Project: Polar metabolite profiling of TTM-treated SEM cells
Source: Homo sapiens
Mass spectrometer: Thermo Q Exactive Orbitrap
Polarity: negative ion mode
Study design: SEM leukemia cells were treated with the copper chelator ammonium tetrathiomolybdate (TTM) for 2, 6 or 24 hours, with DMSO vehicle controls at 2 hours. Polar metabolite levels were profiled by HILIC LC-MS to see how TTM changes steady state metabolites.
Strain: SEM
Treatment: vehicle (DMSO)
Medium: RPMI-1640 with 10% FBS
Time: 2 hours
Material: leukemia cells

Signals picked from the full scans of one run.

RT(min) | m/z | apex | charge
8.40 | 213.981 | 1.2e6 | -
8.40 | 206.067 | 1.0e6 | -
8.40 | 192.988 | 9.7e5 | -
8.40 | 210.040 | 9.0e5 | -
8.40 | 136.862 | 8.8e5 | -
8.40 | 356.083 | 6.9e5 | -
8.40 | 141.019 | 6.4e5 | -
8.40 | 73.029 | 5.5e5 | -
8.40 | 101.004 | 5.3e5 | -
8.40 | 87.045 | 5.3e5 | -
8.42 | 134.895 | 3.4e6 | -
8.42 | 136.891 | 1.3e6 | -
8.42 | 170.046 | 1.1e6 | -
8.42 | 249.061 | 1.0e6 | -
8.42 | 131.023 | 7.5e5 | -
8.44 | 220.046 | 2.7e6 | -
8.44 | 160.025 | 1.2e6 | -
8.44 | 239.003 | 8.5e5 | -
8.44 | 218.067 | 7.3e5 | -
8.44 | 137.024 | 6.2e5 | -
8.44 | 493.062 | 5.7e5 | -
8.46 | 110.024 | 6.4e5 | -
8.51 | 117.019 | 3.0e6 | -
8.51 | 429.088 | 9.0e5 | -
8.51 | 375.073 | 4.8e5 | -
8.51 | 157.011 | 4.2e5 | -
8.51 | 221.049 | 3.7e5 | -
8.51 | 202.043 | 3.7e5 | -
8.51 | 173.045 | 3.3e5 | -
8.53 | 351.073 | 1.6e6 | 1
8.53 | 436.077 | 8.6e5 | -
8.53 | 143.071 | 6.1e5 | -
8.53 | 93.034 | 3.2e5 | -
8.55 | 201.802 | 2.8e6 | -
8.55 | 164.836 | 2.8e6 | -
8.55 | 437.074 | 2.7e6 | -
8.55 | 431.049 | 1.6e6 | -
8.55 | 264.072 | 1.3e6 | -
8.55 | 259.984 | 9.0e5 | -
8.55 | 364.068 | 7.0e5 | -
8.55 | 249.048 | 6.1e5 | -
8.55 | 279.072 | 6.1e5 | -
8.55 | 308.098 | 5.2e5 | -
8.55 | 395.082 | 4.4e5 | -
8.55 | 359.061 | 4.1e5 | -
8.55 | 178.992 | 3.7e5 | -
8.55 | 357.030 | 3.3e5 | -
8.55 | 83.014 | 2.5e5 | -
8.57 | 87.008 | 1.7e6 | -
8.57 | 131.035 | 1.6e6 | -
8.57 | 188.056 | 1.0e6 | -
8.57 | 409.079 | 8.4e5 | -
8.57 | 123.061 | 8.0e5 | -
8.57 | 391.088 | 7.6e5 | -
8.57 | 281.031 | 7.5e5 | -
8.57 | 390.104 | 6.5e5 | -
8.57 | 221.066 | 5.9e5 | -
8.57 | 153.019 | 5.4e5 | -
8.57 | 146.046 | 5.3e5 | -
8.59 | 231.062 | 2.9e6 | -
8.59 | 127.003 | 2.2e6 | -
8.59 | 118.051 | 2.0e6 | -
8.59 | 325.023 | 2.0e6 | -
8.59 | 439.148 | 1.5e6 | -
8.59 | 327.029 | 1.2e6 | -
8.59 | 421.010 | 1.0e6 | -
8.59 | 139.984 | 1.0e6 | -
8.59 | 401.093 | 6.2e5 | -
8.59 | 185.986 | 4.3e5 | -
8.59 | 375.057 | 4.0e5 | -
8.59 | 272.077 | 4.0e5 | -
8.59 | 294.082 | 4.0e5 | -
8.59 | 175.024 | 3.8e5 | -
8.61 | 257.981 | 3.1e6 | -
8.61 | 101.024 | 1.8e6 | -
8.61 | 234.061 | 1.2e6 | -
8.61 | 350.974 | 8.4e5 | -
8.61 | 138.986 | 7.2e5 | -
8.61 | 96.009 | 5.8e5 | -
8.61 | 285.072 | 4.2e5 | -
8.61 | 125.006 | 4.1e5 | -
8.61 | 389.072 | 3.9e5 | -
8.61 | 376.088 | 3.6e5 | -
8.61 | 116.035 | 3.6e5 | -
8.61 | 139.023 | 3.1e5 | -
8.61 | 483.115 | 2.9e5 | -
8.63 | 258.061 | 4.0e5 | -
8.65 | 223.045 | 2.9e6 | -
8.65 | 369.084 | 1.8e6 | -
8.65 | 164.982 | 1.2e6 | -
8.65 | 422.142 | 1.1e6 | -
8.65 | 318.096 | 1.1e6 | -
8.65 | 191.036 | 9.1e5 | -
8.65 | 421.078 | 6.3e5 | -
8.65 | 394.079 | 4.3e5 | -
8.65 | 345.046 | 3.7e5 | -
8.65 | 396.083 | 3.5e5 | -
8.67 | 357.067 | 3.5e6 | -
8.67 | 130.051 | 3.3e6 | -
8.67 | 397.079 | 1.1e6 | -
8.67 | 238.064 | 1.0e6 | -
8.67 | 249.024 | 9.7e5 | -
8.67 | 743.046 | 7.1e5 | -
8.67 | 199.170 | 6.4e5 | -
8.67 | 376.127 | 6.1e5 | -
8.67 | 421.062 | 5.9e5 | -
8.67 | 312.071 | 5.0e5 | -
8.67 | 171.066 | 4.5e5 | -
8.67 | 256.095 | 4.4e5 | -
8.69 | 280.028 | 2.6e6 | -
8.69 | 451.021 | 1.9e6 | 1
8.69 | 252.033 | 1.6e6 | 1
8.69 | 185.009 | 7.6e5 | -
8.69 | 368.072 | 5.0e5 | -
8.69 | 298.039 | 5.0e5 | -
8.69 | 366.970 | 4.7e5 | -
8.69 | 290.051 | 4.4e5 | -
8.71 | 309.915 | 1.6e6 | -
8.71 | 268.017 | 4.5e5 | -
8.71 | 103.040 | 4.2e5 | -
8.71 | 165.332 | 2.8e5 | -
8.72 | 342.081 | 1.1e6 | -
8.72 | 171.006 | 8.8e5 | -
8.72 | 366.072 | 8.2e5 | -
8.72 | 541.098 | 4.3e5 | -
8.72 | 339.035 | 3.8e5 | -
8.72 | 321.092 | 3.6e5 | -
8.74 | 165.052 | 1.8e6 | -
8.74 | 197.028 | 1.5e6 | -
8.74 | 152.035 | 1.3e6 | -
8.74 | 333.067 | 1.1e6 | -
8.74 | 220.082 | 1.1e6 | -
8.74 | 267.071 | 9.3e5 | -
8.74 | 108.045 | 8.2e5 | -
8.74 | 353.052 | 6.4e5 | -
8.74 | 84.770 | 6.1e5 | -
8.74 | 81.046 | 5.3e5 | -
8.74 | 129.014 | 2.4e5 | -
8.76 | 367.068 | 3.4e6 | -
8.76 | 373.014 | 1.9e6 | -
8.76 | 272.088 | 1.8e6 | -
8.76 | 301.077 | 1.8e6 | -
8.76 | 88.040 | 1.5e6 | -
8.76 | 187.022 | 1.5e6 | -
8.76 | 164.984 | 1.2e6 | -
8.76 | 431.103 | 1.1e6 | -
8.76 | 172.025 | 7.7e5 | -
8.76 | 403.109 | 7.3e5 | -
8.76 | 393.000 | 6.6e5 | -
8.76 | 703.099 | 5.4e5 | -
8.76 | 92.047 | 4.3e5 | -
8.78 | 369.044 | 6.8e5 | -
8.78 | 260.041 | 5.2e5 | -
8.78 | 104.007 | 3.8e5 | -
8.78 | 306.083 | 3.7e5 | -
8.78 | 135.072 | 2.4e5 | -
8.80 | 166.054 | 1.4e6 | -
8.80 | 373.098 | 7.9e5 | -
8.80 | 171.041 | 7.9e5 | -
8.80 | 165.053 | 7.6e5 | -
8.80 | 171.139 | 6.9e5 | -
8.80 | 163.061 | 4.8e5 | -
8.80 | 382.088 | 4.4e5 | -
8.80 | 222.999 | 4.2e5 | -
8.80 | 307.056 | 2.8e5 | -
8.82 | 221.030 | 1.8e6 | -
8.82 | 165.056 | 9.0e5 | -
8.82 | 100.040 | 5.5e5 | -
8.84 | 411.094 | 2.1e6 | 1
8.84 | 168.012 | 1.4e6 | -
8.84 | 253.056 | 1.1e6 | -
8.84 | 395.063 | 8.9e5 | -
8.84 | 401.093 | 4.5e5 | -
8.84 | 245.077 | 2.8e5 | -
8.84 | 299.061 | 2.7e5 | -
8.84 | 110.991 | 2.6e5 | -
8.84 | 186.040 | 2.3e5 | -
8.84 | 403.088 | 2.2e5 | -
8.86 | 381.084 | 2.6e6 | -
8.86 | 291.035 | 2.3e6 | -
8.86 | 370.088 | 3.3e5 | -
8.86 | 333.018 | 2.6e5 | -
8.86 | 396.083 | 2.0e5 | -
8.88 | 249.042 | 2.1e6 | -
8.88 | 322.086 | 6.1e5 | -
8.88 | 237.003 | 3.9e5 | -
8.88 | 341.018 | 3.7e5 | -
8.88 | 367.057 | 3.2e5 | -
8.88 | 243.014 | 2.4e5 | -
8.90 | 313.023 | 2.6e6 | -
8.90 | 325.023 | 1.9e6 | -
8.90 | 109.040 | 1.1e6 | -
8.90 | 259.984 | 8.0e5 | -
8.90 | 135.036 | 7.4e5 | -
8.90 | 197.808 | 6.5e5 | -
8.90 | 195.810 | 5.6e5 | -
8.90 | 121.040 | 3.5e5 | -
8.90 | 227.201 | 3.4e5 | -
8.92 | 127.040 | 6.5e5 | -
8.92 | 296.041 | 5.6e5 | -
